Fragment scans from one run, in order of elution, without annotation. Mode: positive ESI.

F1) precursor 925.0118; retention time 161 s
453.9538 [3%] 565.9554 [6%]
677.9797 [12%] 789.9896 [12%]
922.0108 [100%] 923.0125 [35%]

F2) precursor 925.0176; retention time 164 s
229.9238 [3%] 321.9298 [3%]
433.9434 [3%] 453.9493 [4%]
565.9602 [5%] 677.9813 [8%]
678.9760 [3%] 789.9898 [13%]
791.0007 [4%] 922.0106 [100%]
923.0145 [45%]

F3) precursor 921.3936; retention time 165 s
155.9814 [7%] 175.9882 [8%]
247.9326 [18%] 319.9348 [13%]
321.9309 [24%] 339.9457 [7%]
341.9397 [13%] 413.9403 [16%]
433.9448 [9%] 451.9489 [8%]
453.9500 [24%] 525.9484 [7%]
545.9569 [22%] 563.9787 [10%]
565.9674 [45%] 657.9711 [13%]
675.9814 [10%] 677.9762 [98%]
678.9807 [15%] 789.9910 [100%]
790.9958 [34%] 791.9924 [7%]

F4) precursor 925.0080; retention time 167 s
236.9614 [4%] 247.9312 [3%]
565.9626 [7%] 677.9728 [10%]
789.9848 [13%] 791.0040 [3%]
922.0103 [100%] 923.0132 [38%]

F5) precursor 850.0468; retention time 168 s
236.0432 [12%] 277.9637 [13%]
319.9286 [11%] 334.0397 [15%]
339.9441 [12%] 360.9637 [13%]
364.3142 [12%] 411.9576 [12%]
451.4613 [13%] 534.8528 [12%]
536.8662 [12%] 543.9501 [12%]
552.0382 [18%] 563.9691 [12%]
577.8425 [16%] 581.9788 [12%]
675.9732 [24%] 678.7151 [13%]
695.0018 [12%] 807.8401 [12%]
807.9946 [100%] 809.0196 [37%]

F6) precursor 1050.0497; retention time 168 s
129.0512 [100%] 404.0938 [41%]
416.9578 [31%] 505.9962 [29%]
597.9072 [27%] 600.3041 [21%]
621.9475 [36%] 667.3504 [50%]
689.8254 [30%] 727.6061 [22%]
784.7405 [43%] 827.7380 [34%]
839.7087 [34%] 943.9903 [46%]
954.1257 [23%] 956.7649 [33%]
985.8748 [28%] 1005.9317 [50%]
1005.9908 [26%] 1006.9259 [32%]
1007.9634 [29%] 1045.0171 [22%]

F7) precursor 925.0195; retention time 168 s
321.9315 [4%] 433.9370 [4%]
453.9505 [3%] 565.9633 [4%]
677.9776 [11%] 678.9756 [4%]
789.9862 [11%] 790.9775 [3%]
922.0094 [100%] 923.0093 [39%]

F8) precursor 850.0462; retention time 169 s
146.1028 [11%] 247.9348 [9%]
248.9920 [12%] 319.9465 [11%]
359.9511 [13%] 384.2586 [9%]
410.9727 [10%] 411.9505 [9%]
431.9571 [14%] 456.9588 [10%]
465.8986 [9%] 520.8696 [10%]
543.9528 [9%] 564.9619 [14%]
640.8366 [11%] 655.9763 [20%]
675.9911 [26%] 677.0026 [10%]
779.2529 [9%] 807.9978 [100%]
808.9930 [22%] 810.0170 [9%]

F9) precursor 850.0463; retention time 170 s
132.0245 [12%] 228.9359 [14%]
236.9676 [12%] 264.9428 [11%]
287.9977 [15%] 319.9392 [27%]
349.9877 [10%] 389.9523 [12%]
440.0007 [11%] 460.9839 [14%]
471.9473 [12%] 522.7562 [11%]
583.9835 [12%] 636.9928 [11%]
675.9608 [13%] 676.9946 [13%]
713.0286 [13%] 720.7397 [12%]
807.9961 [100%] 809.0097 [15%]
809.9867 [18%] 810.9998 [13%]

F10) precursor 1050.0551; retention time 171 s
107.9693 [44%] 114.0990 [41%]
128.0730 [31%] 129.0493 [100%]
130.0537 [39%] 166.0649 [42%]
172.9602 [38%] 175.0343 [56%]
326.7284 [27%] 478.0268 [28%]
565.9717 [35%] 654.0491 [27%]
816.6492 [32%] 845.9490 [25%]
881.9251 [30%] 943.9841 [27%]
947.0024 [27%] 989.9910 [27%]
994.9821 [23%] 1005.9297 [31%]
1005.9821 [27%] 1023.9308 [36%]

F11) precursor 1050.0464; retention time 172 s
114.8913 [12%] 129.0502 [100%]
131.0521 [30%] 171.9174 [41%]
401.0270 [33%] 446.4859 [18%]
605.1025 [23%] 620.7470 [17%]
661.8604 [28%] 733.6694 [20%]
734.9315 [20%] 747.8674 [18%]
847.5529 [36%] 871.5180 [21%]
871.9882 [31%] 881.9490 [23%]
903.0510 [20%] 989.1210 [12%]
1005.9658 [39%] 1006.9844 [23%]
1022.9760 [26%] 1029.8499 [16%]

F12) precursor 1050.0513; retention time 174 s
129.0489 [100%] 130.0561 [29%]
131.0135 [19%] 132.1001 [22%]
193.9662 [15%] 340.8770 [15%]
381.3693 [3%] 492.3143 [27%]
639.8246 [15%] 655.0324 [22%]
710.7299 [26%] 789.9685 [15%]
852.2540 [9%] 921.9841 [21%]
1005.9587 [53%] 1006.0189 [31%]
1007.0240 [17%] 1027.0739 [13%]
1031.9465 [16%] 1050.0360 [20%]

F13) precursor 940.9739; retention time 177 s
220.0052 [23%] 325.9409 [23%]
328.2771 [100%] 341.8401 [10%]
423.2276 [90%] 472.0273 [67%]
480.4973 [58%] 485.2733 [44%]
507.5105 [88%] 520.9374 [75%]
588.7733 [73%] 593.8115 [71%]
599.8310 [98%] 726.6828 [52%]
740.8187 [60%] 766.8016 [98%]
789.9788 [85%] 883.7404 [67%]
902.0281 [56%] 907.3920 [73%]

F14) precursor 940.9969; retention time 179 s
166.8663 [100%] 329.9745 [63%]
386.4702 [94%] 433.4726 [75%]
437.4390 [75%] 444.4898 [65%]
451.4912 [71%] 453.9305 [80%]
489.4964 [69%] 498.9875 [100%]
500.9724 [67%] 519.8755 [65%]
522.2426 [61%] 525.9196 [61%]
538.2418 [61%] 554.9417 [94%]
594.6951 [59%] 605.9109 [100%]
607.1020 [61%] 677.9794 [67%]
748.9186 [80%] 749.6813 [59%]

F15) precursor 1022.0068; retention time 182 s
101.9545 [43%] 130.9998 [43%]
256.1087 [43%] 329.2445 [37%]
346.9820 [75%] 472.1488 [30%]
472.8886 [49%] 523.1024 [28%]
526.5175 [35%] 613.0946 [37%]
613.9376 [33%] 656.4185 [29%]
714.9648 [48%] 737.9131 [37%]
816.1378 [38%] 821.6854 [39%]
881.9906 [39%] 924.5842 [38%]
943.9714 [100%] 944.0135 [48%]
1020.4760 [47%] 1022.0089 [29%]

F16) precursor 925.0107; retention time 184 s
321.9297 [3%] 565.9638 [4%]
677.9796 [8%] 789.9907 [10%]
790.9999 [5%] 922.0092 [100%]
923.0113 [28%]

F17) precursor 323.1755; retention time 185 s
112.0757 [21%] 149.0794 [7%]
177.0520 [9%] 180.0760 [19%]
184.0695 [26%] 209.0797 [16%]
217.1042 [23%] 218.1054 [26%]
221.1642 [26%] 229.1469 [26%]
236.1076 [22%] 323.1746 [100%]

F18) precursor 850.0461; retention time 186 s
215.1553 [13%] 238.9725 [14%]
265.0983 [14%] 348.9771 [14%]
388.9874 [28%] 451.9392 [27%]
451.9731 [14%] 460.8172 [13%]
471.9597 [18%] 472.8320 [15%]
513.9200 [15%] 523.9810 [14%]
543.9558 [19%] 583.9599 [20%]
655.9704 [17%] 676.0042 [24%]
693.9949 [21%] 749.9750 [15%]
808.0016 [100%] 808.1481 [14%]
808.9946 [30%] 820.8008 [13%]

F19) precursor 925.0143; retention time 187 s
250.9152 [3%] 453.9485 [3%]
565.9574 [7%] 677.9806 [10%]
789.9919 [10%] 922.0099 [100%]
923.0111 [25%]

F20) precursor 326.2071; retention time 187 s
105.0116 [21%] 112.0745 [100%]
116.0612 [49%] 130.0877 [32%]
131.0315 [32%] 153.0766 [32%]
166.0956 [24%] 167.0229 [27%]
180.9368 [45%] 184.0342 [31%]
197.0802 [23%] 209.0766 [49%]
220.0675 [39%] 222.2160 [22%]
229.1527 [45%] 230.0061 [37%]
230.1627 [40%] 230.8914 [20%]
231.1758 [23%] 237.1111 [36%]
239.1232 [48%] 324.1780 [31%]

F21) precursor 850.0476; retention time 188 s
157.0420 [17%] 166.0238 [16%]
245.9406 [15%] 250.9302 [18%]
319.9284 [18%] 339.9402 [16%]
395.3078 [16%] 432.9344 [17%]
436.9599 [24%] 487.8591 [16%]
514.8317 [17%] 523.9523 [36%]
543.9537 [17%] 563.9721 [16%]
583.9872 [15%] 593.8598 [16%]
615.8273 [20%] 636.9747 [15%]
648.3356 [17%] 806.2622 [16%]
807.9973 [100%] 808.9940 [39%]

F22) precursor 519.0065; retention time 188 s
150.9670 [100%] 164.0805 [34%]
188.9893 [62%] 189.9688 [9%]
199.9180 [49%] 247.9392 [77%]
259.9257 [75%] 265.0366 [94%]
280.8747 [62%] 292.0753 [72%]
325.9049 [70%] 392.9252 [92%]
395.9887 [62%] 397.8961 [85%]
413.9433 [79%] 442.9841 [75%]
453.9427 [42%] 459.2126 [58%]
460.3087 [68%] 460.4369 [72%]
509.9076 [32%]

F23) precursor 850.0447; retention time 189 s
133.9872 [15%] 245.9357 [26%]
248.9041 [14%] 267.0073 [17%]
288.0080 [18%] 340.9358 [18%]
355.9821 [15%] 371.9711 [15%]
441.9877 [23%] 451.9596 [34%]
486.9587 [16%] 563.9670 [20%]
576.2219 [17%] 655.9850 [15%]
656.2655 [17%] 656.9795 [18%]
672.1151 [15%] 675.9754 [23%]
807.9992 [100%] 808.9398 [17%]
809.0107 [40%] 821.9535 [16%]

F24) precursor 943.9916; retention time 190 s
161.9815 [65%] 247.0831 [59%]
267.1115 [57%] 276.0889 [78%]
305.9550 [59%] 386.4741 [74%]
407.4498 [100%] 411.9296 [98%]
424.4901 [85%] 424.9700 [91%]
442.4779 [94%] 489.4743 [67%]
498.9919 [87%] 552.8291 [80%]
553.0397 [80%] 598.8083 [63%]
620.7076 [61%] 629.9500 [61%]
677.9742 [72%] 736.7188 [67%]
768.4014 [61%] 861.2428 [57%]

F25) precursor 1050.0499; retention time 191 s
129.0534 [100%] 223.1072 [48%]
416.0481 [32%] 479.0023 [19%]
505.4505 [20%] 562.1998 [25%]
594.7921 [24%] 635.8333 [21%]
673.7881 [40%] 674.9924 [19%]
698.7516 [22%] 701.8751 [28%]
735.9573 [36%] 743.0312 [24%]
775.6404 [18%] 837.6053 [26%]
843.9883 [37%] 845.9264 [27%]
918.6147 [20%] 943.9786 [28%]
1005.9481 [22%] 1005.9673 [34%]

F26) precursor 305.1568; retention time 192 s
148.0919 [20%] 149.0258 [13%]
161.0986 [6%] 175.0672 [2%]
187.0627 [25%] 198.9260 [22%]
200.8592 [20%] 219.0322 [15%]
224.0208 [19%] 237.8908 [14%]
274.0092 [15%] 305.1573 [100%]

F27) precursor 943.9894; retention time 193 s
107.9817 [30%] 120.0772 [34%]
158.9635 [41%] 183.8210 [48%]
301.3491 [27%] 365.1163 [24%]
395.4742 [41%] 443.4914 [43%]
484.0598 [17%] 486.9761 [31%]
507.9457 [25%] 514.9856 [50%]
628.4221 [49%] 640.6602 [56%]
723.1249 [29%] 753.5715 [20%]
800.9647 [24%] 856.0460 [21%]
901.9866 [22%] 922.0032 [25%]
941.0635 [31%] 943.9974 [100%]

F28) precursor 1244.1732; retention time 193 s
129.0683 [3%] 139.9147 [4%]
158.9559 [3%] 163.9480 [4%]
208.1166 [4%] 236.1074 [4%]
246.9047 [5%] 248.0977 [6%]
278.2094 [3%] 286.3316 [4%]
319.1886 [4%] 321.3293 [3%]
323.1192 [4%] 323.1747 [100%]
323.2283 [9%] 324.1795 [30%]
324.3798 [4%] 325.1783 [12%]
409.0180 [3%] 620.7321 [3%]
862.7150 [3%] 928.4552 [3%]

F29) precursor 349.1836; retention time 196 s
176.9963 [28%] 203.9314 [18%]
212.8871 [15%] 251.1228 [6%]
274.9358 [27%] 344.2032 [24%]
349.1845 [100%]

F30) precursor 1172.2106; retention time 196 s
107.9693 [8%] 112.9941 [6%]
181.9853 [6%] 208.0707 [8%]
249.0737 [8%] 251.1480 [10%]
253.1106 [8%] 272.1049 [7%]
310.8483 [7%] 323.1756 [100%]
323.7313 [9%] 324.1763 [21%]
325.1827 [21%] 420.7583 [6%]
437.8719 [8%] 466.0361 [8%]
482.8432 [10%] 627.7238 [6%]
667.3917 [6%] 898.8035 [8%]
917.6676 [6%] 952.2762 [6%]

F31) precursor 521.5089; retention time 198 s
109.1076 [100%] 149.1349 [89%]
166.0264 [68%] 229.0714 [57%]
246.9171 [58%] 284.9523 [89%]
295.1071 [49%] 299.9265 [52%]
306.8606 [57%] 313.2073 [66%]
323.1942 [66%] 330.9652 [66%]
339.9366 [55%] 340.2082 [62%]
340.9323 [66%] 377.8710 [68%]
379.9205 [68%] 386.9748 [68%]
397.4834 [92%] 399.1239 [65%]
443.0010 [83%] 453.9551 [51%]

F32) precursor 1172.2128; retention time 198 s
130.9496 [14%] 155.0653 [19%]
250.1207 [21%] 250.1773 [23%]
253.2150 [15%] 323.0159 [18%]
323.1748 [100%] 324.1859 [59%]
325.1724 [22%] 463.8342 [24%]
527.9842 [25%] 528.6292 [16%]
677.7508 [17%] 743.6873 [16%]
767.6782 [21%] 797.4478 [25%]
802.3563 [21%] 855.8651 [17%]
886.0436 [16%] 1006.2262 [16%]
1022.9691 [17%] 1125.6266 [18%]

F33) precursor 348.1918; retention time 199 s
110.0660 [28%] 151.9213 [41%]
169.1285 [100%] 172.8868 [38%]
173.0099 [35%] 283.1811 [40%]
321.1333 [34%]

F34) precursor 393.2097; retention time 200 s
98.9741 [21%] 102.0927 [7%]
125.1437 [10%] 142.9563 [14%]
149.0234 [12%] 176.9116 [14%]
185.0320 [17%] 192.2044 [21%]
207.0671 [20%] 232.9315 [21%]
255.0554 [14%] 294.1507 [20%]
300.3307 [13%] 318.9362 [5%]
390.2039 [12%] 393.2086 [100%]

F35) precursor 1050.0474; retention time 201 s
121.9339 [17%] 124.1017 [14%]
129.0511 [100%] 132.0978 [16%]
192.9418 [16%] 416.8887 [13%]
443.0179 [18%] 571.8252 [11%]
606.0674 [12%] 609.3842 [22%]
623.1395 [12%] 642.9242 [11%]
647.0438 [11%] 700.7890 [15%]
701.7377 [11%] 722.8521 [14%]
771.8145 [12%] 773.1533 [14%]
789.9848 [11%] 888.6526 [13%]
1005.9741 [11%] 1010.1005 [13%]

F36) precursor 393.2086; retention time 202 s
167.0643 [14%] 221.9256 [48%]
269.0015 [25%] 285.1677 [20%]
313.0350 [32%] 393.2086 [100%]

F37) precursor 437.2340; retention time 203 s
157.0869 [16%] 186.9184 [11%]
241.8456 [16%] 250.1144 [9%]
261.0501 [12%] 272.9427 [5%]
289.0086 [12%] 308.1661 [8%]
317.2003 [13%] 333.7124 [6%]
427.4640 [13%] 437.2331 [100%]

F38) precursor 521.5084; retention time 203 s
107.9672 [94%] 152.9954 [87%]
193.1215 [79%] 217.0484 [60%]
225.9343 [68%] 229.8735 [85%]
232.9375 [83%] 245.0754 [79%]
320.9797 [81%] 330.0430 [94%]
354.8112 [64%] 361.9475 [62%]
368.1460 [77%] 370.9966 [83%]
395.8939 [91%] 400.3895 [66%]
437.2348 [66%] 453.9365 [70%]
453.9695 [91%] 454.9247 [100%]
461.1634 [77%] 466.0102 [66%]

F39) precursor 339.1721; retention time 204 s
120.0546 [43%] 133.0672 [46%]
140.9595 [38%] 144.0407 [43%]
145.0653 [41%] 146.0588 [84%]
158.0738 [37%] 166.0752 [43%]
190.9316 [37%] 194.1047 [40%]
203.9001 [42%] 204.9930 [52%]
210.0961 [73%] 222.0885 [37%]
236.1016 [77%] 239.0592 [49%]
250.0924 [48%] 257.9945 [41%]
260.1198 [46%] 263.0510 [40%]
288.1633 [42%] 339.1702 [100%]

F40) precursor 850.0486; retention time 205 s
135.0051 [16%] 145.0986 [19%]
173.9905 [13%] 227.9192 [14%]
287.9775 [16%] 289.8856 [17%]
307.9949 [17%] 374.1892 [16%]
451.9459 [16%] 472.9620 [14%]
552.8710 [14%] 563.9822 [19%]
565.9244 [17%] 609.7036 [14%]
635.9615 [17%] 675.9865 [27%]
677.0155 [15%] 743.1666 [15%]
807.9939 [100%] 809.0008 [16%]
809.1306 [14%] 810.0186 [15%]

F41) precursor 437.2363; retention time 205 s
121.0738 [48%] 153.9990 [52%]
200.1490 [5%] 239.0772 [38%]
310.9185 [40%] 311.1783 [29%]
323.0691 [22%] 404.9666 [49%]
422.7366 [5%] 433.4309 [23%]
435.1979 [32%] 437.2393 [100%]

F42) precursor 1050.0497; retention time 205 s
107.9734 [36%] 111.0476 [16%]
129.0499 [100%] 206.2573 [31%]
313.1440 [31%] 354.8638 [41%]
390.9867 [30%] 431.8495 [34%]
469.5315 [45%] 517.8939 [33%]
555.8514 [29%] 606.9349 [33%]
618.7254 [21%] 667.7876 [24%]
675.9542 [30%] 735.7950 [28%]
814.8190 [15%] 921.9955 [21%]
923.9970 [29%] 1005.9702 [25%]
1006.9720 [30%] 1030.9166 [21%]

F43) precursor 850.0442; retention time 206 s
175.9968 [16%] 181.0816 [17%]
187.0546 [27%] 267.9905 [17%]
339.9479 [32%] 403.9501 [19%]
415.1636 [16%] 432.8719 [15%]
435.9998 [15%] 436.9396 [17%]
451.2671 [17%] 486.7524 [17%]
524.9659 [19%] 584.0023 [17%]
627.8088 [17%] 635.9639 [21%]
675.9814 [52%] 696.0011 [16%]
741.3612 [20%] 771.6877 [20%]
807.9990 [100%] 809.0093 [44%]

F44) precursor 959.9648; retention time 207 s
107.9672 [57%] 134.0195 [39%]
209.0653 [37%] 250.9872 [42%]
252.9998 [31%] 293.9119 [40%]
302.0787 [36%] 307.1469 [32%]
334.9645 [29%] 365.9003 [32%]
373.9507 [41%] 386.4193 [47%]
422.9823 [38%] 565.9389 [41%]
582.9974 [34%] 687.6268 [29%]
689.9251 [29%] 699.2200 [44%]
753.7685 [29%] 787.0174 [39%]
958.0056 [100%] 958.0710 [41%]

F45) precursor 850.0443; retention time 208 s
175.9783 [19%] 237.9409 [23%]
319.9359 [18%] 325.9447 [21%]
328.7355 [17%] 335.9524 [23%]
411.9457 [18%] 428.1352 [17%]
451.9352 [17%] 451.9624 [19%]
456.8101 [17%] 513.3701 [18%]
655.9626 [19%] 659.8242 [20%]
675.3802 [20%] 748.9076 [19%]
777.8148 [25%] 784.5179 [20%]
795.8249 [22%] 807.9957 [100%]
809.0184 [37%] 810.0004 [30%]

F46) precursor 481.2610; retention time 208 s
121.0235 [13%] 137.1271 [18%]
139.0802 [21%] 158.9259 [10%]
163.0573 [11%] 178.9346 [16%]
184.9373 [10%] 187.1525 [18%]
198.0036 [9%] 212.8959 [10%]
216.8139 [13%] 229.0927 [16%]
231.8635 [14%] 278.8672 [12%]
351.2401 [13%] 371.8636 [18%]
381.0972 [15%] 395.3003 [18%]
398.9453 [14%] 411.9821 [14%]
446.1824 [12%] 481.2617 [100%]

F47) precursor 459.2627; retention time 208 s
108.9186 [15%] 112.0754 [100%]
121.0645 [37%] 122.0673 [17%]
127.0996 [23%] 165.1228 [25%]
198.0456 [22%] 198.9682 [19%]
211.1463 [27%] 234.9285 [18%]
239.1296 [19%] 251.1352 [28%]
277.0256 [16%] 280.2072 [21%]
315.9716 [22%] 339.1850 [23%]
339.2180 [22%] 362.2049 [52%]
363.2179 [25%] 382.8476 [20%]
402.1719 [19%] 414.2313 [18%]

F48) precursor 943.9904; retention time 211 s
331.1107 [21%] 342.0649 [17%]
385.4574 [27%] 395.9613 [20%]
404.4782 [23%] 411.0574 [17%]
411.9417 [15%] 424.4572 [19%]
435.2063 [16%] 480.9820 [21%]
540.9370 [19%] 567.9529 [18%]
577.0583 [18%] 602.8868 [17%]
652.8182 [20%] 657.9801 [15%]
658.9330 [15%] 687.9189 [15%]
696.8641 [14%] 864.8035 [18%]
903.0184 [22%] 943.9940 [100%]

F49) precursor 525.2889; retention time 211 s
225.1572 [5%] 246.0262 [7%]
264.0948 [6%] 309.9261 [9%]
318.3571 [9%] 339.2253 [8%]
345.9558 [6%] 355.0176 [12%]
364.8540 [5%] 368.9677 [10%]
379.8703 [10%] 397.4797 [7%]
397.9282 [8%] 398.1903 [4%]
405.0708 [7%] 433.9201 [9%]
439.1723 [6%] 451.9437 [6%]
453.2182 [6%] 453.9473 [9%]
482.9657 [7%] 525.2914 [100%]

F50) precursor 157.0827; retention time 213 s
106.9603 [71%] 115.9691 [100%]
154.9068 [49%] 154.9836 [45%]

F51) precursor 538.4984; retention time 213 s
107.9693 [75%] 150.9680 [73%]
194.0382 [78%] 234.9711 [88%]
244.9758 [62%] 279.9218 [66%]
305.1582 [59%] 311.9723 [66%]
325.8261 [78%] 329.1505 [66%]
336.0617 [64%] 339.9680 [70%]
373.1696 [89%] 377.9870 [95%]
380.1923 [59%] 386.9984 [84%]
395.4685 [72%] 398.3650 [77%]
412.0143 [78%] 454.9359 [67%]
464.0145 [84%] 489.4889 [100%]

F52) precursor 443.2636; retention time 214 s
97.0294 [32%] 112.0746 [100%]
119.0522 [41%] 165.1046 [29%]
169.0536 [31%] 173.7989 [31%]
183.1458 [29%] 197.1307 [46%]
208.0535 [29%] 208.1655 [29%]
210.0420 [37%] 211.1449 [32%]
212.1588 [29%] 235.1481 [30%]
238.1641 [33%] 281.2119 [32%]
322.0111 [35%] 346.2179 [26%]
346.2422 [29%] 347.2108 [26%]
360.1928 [40%] 423.2402 [38%]

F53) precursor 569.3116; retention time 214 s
129.1045 [19%] 154.9019 [12%]
156.9373 [16%] 185.8641 [12%]
189.0415 [16%] 234.9285 [15%]
298.9113 [18%] 318.2257 [20%]
330.1190 [19%] 340.2047 [15%]
414.0490 [14%] 414.1907 [19%]
415.7841 [13%] 435.9457 [12%]
456.9248 [17%] 466.9087 [23%]
481.6893 [20%] 489.9895 [19%]
497.0330 [25%] 505.9516 [22%]
566.1708 [13%] 569.3130 [100%]

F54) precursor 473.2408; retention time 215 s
105.0360 [28%] 112.0752 [100%]
113.0639 [22%] 113.0841 [20%]
121.0322 [23%] 125.9287 [23%]
127.0367 [23%] 149.0140 [21%]
149.0574 [19%] 183.1524 [36%]
189.0250 [24%] 210.1644 [26%]
211.1511 [21%] 212.1443 [23%]
229.1559 [27%] 297.9039 [20%]
337.9398 [20%] 365.1468 [20%]
376.1833 [39%] 466.2681 [23%]
471.2452 [24%] 473.2402 [19%]

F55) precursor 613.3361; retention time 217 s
135.0861 [20%] 142.0463 [28%]
198.9962 [20%] 230.9249 [22%]
236.7471 [23%] 243.0823 [26%]
247.9880 [18%] 273.9170 [19%]
287.0461 [22%] 295.1928 [23%]
303.0376 [23%] 308.0160 [26%]
325.0326 [21%] 326.0489 [32%]
331.0938 [40%] 341.2040 [28%]
406.8152 [18%] 451.4953 [25%]
469.0443 [22%] 485.2692 [18%]
553.4515 [26%] 613.3395 [100%]

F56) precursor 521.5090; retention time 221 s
95.0079 [84%] 115.0855 [67%]
149.9481 [100%] 165.9444 [76%]
190.0827 [98%] 203.9115 [66%]
256.1212 [62%] 287.0730 [97%]
291.9292 [84%] 305.1373 [78%]
306.8746 [62%] 319.9357 [90%]
339.9770 [71%] 341.2406 [71%]
341.9432 [74%] 348.9830 [72%]
362.9440 [62%] 395.4818 [88%]
433.9539 [67%] 436.9476 [71%]
454.9357 [66%] 486.1155 [71%]

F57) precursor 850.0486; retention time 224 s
193.0276 [21%] 236.9693 [22%]
254.9665 [17%] 256.8801 [19%]
299.9307 [17%] 328.9774 [18%]
337.9399 [17%] 365.1126 [16%]
431.9468 [20%] 452.0398 [20%]
461.0098 [15%] 482.0084 [17%]
543.9572 [22%] 563.9905 [19%]
606.0235 [16%] 656.0566 [18%]
660.2589 [16%] 675.9746 [41%]
693.9926 [27%] 807.9897 [100%]
808.9992 [21%] 809.0102 [44%]

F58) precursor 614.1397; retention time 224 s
111.0435 [32%] 170.9923 [28%]
185.0456 [33%] 219.0228 [36%]
229.0445 [30%] 287.0528 [36%]
308.0311 [55%] 309.0404 [51%]
318.0660 [30%] 327.0524 [30%]
331.0992 [100%] 361.0268 [59%]
363.0656 [36%] 365.1012 [26%]
370.1845 [32%] 377.4420 [34%]
395.4823 [36%] 453.0700 [27%]
471.0826 [66%] 507.1926 [28%]
570.2986 [36%] 578.7426 [32%]

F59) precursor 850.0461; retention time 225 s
175.9862 [14%] 281.9400 [14%]
287.9978 [13%] 319.9374 [15%]
353.1674 [15%] 388.9750 [13%]
422.9945 [19%] 451.9522 [28%]
454.9790 [15%] 485.9008 [13%]
529.0415 [15%] 616.1093 [17%]
617.1497 [30%] 633.1210 [16%]
635.9687 [15%] 675.9787 [32%]
677.9844 [14%] 693.9947 [16%]
800.0358 [15%] 808.0003 [100%]
808.9937 [29%] 810.0345 [16%]

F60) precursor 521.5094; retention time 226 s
150.9760 [67%] 154.9143 [88%]
169.9761 [88%] 198.1015 [90%]
236.9585 [100%] 259.0570 [83%]
259.9548 [100%] 271.9835 [85%]
281.0318 [75%] 286.2845 [73%]
292.9810 [69%] 315.6992 [71%]
319.9408 [77%] 331.1577 [94%]
331.9659 [79%] 339.2069 [73%]
343.3360 [75%] 350.9529 [79%]
386.9750 [98%] 395.4883 [85%]
432.9422 [79%] 451.5038 [94%]

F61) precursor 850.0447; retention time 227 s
173.9878 [26%] 191.9974 [20%]
203.0285 [22%] 227.9162 [19%]
278.8073 [22%] 332.2418 [23%]
403.0263 [21%] 451.9690 [20%]
452.9427 [24%] 537.9690 [21%]
584.9857 [24%] 617.1619 [29%]
649.9834 [22%] 676.0012 [32%]
694.0059 [22%] 695.9814 [23%]
757.9487 [22%] 807.9932 [100%]
809.0110 [34%] 810.0499 [26%]
829.3937 [24%] 841.9479 [20%]

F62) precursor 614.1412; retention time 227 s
124.9901 [26%] 135.0004 [21%]
156.8226 [28%] 201.0101 [42%]
270.9242 [23%] 287.0582 [59%]
288.0619 [22%] 303.7066 [22%]
306.9549 [29%] 308.0331 [22%]
326.0686 [24%] 331.0933 [100%]
359.8755 [21%] 365.0706 [26%]
380.2737 [23%] 385.0431 [22%]
389.1745 [26%] 415.0579 [23%]
471.0862 [32%] 555.6918 [23%]
611.3161 [25%] 612.3947 [23%]

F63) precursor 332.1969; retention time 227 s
112.0787 [45%] 118.0661 [37%]
119.0489 [100%] 121.0278 [23%]
134.0586 [38%] 136.0686 [34%]
137.0805 [33%] 139.0567 [40%]
161.0960 [31%] 169.1307 [67%]
172.9393 [31%] 181.9530 [33%]
195.1126 [9%] 197.1285 [38%]
198.9737 [30%] 199.1281 [30%]
215.1290 [38%] 250.9997 [29%]
289.1338 [15%] 309.0297 [21%]
327.0235 [30%]

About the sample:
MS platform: maXis
Method: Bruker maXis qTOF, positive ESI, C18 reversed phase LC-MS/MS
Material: natural product library compound MLS001162662
Run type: standard
Title: NIH Natural Products Library
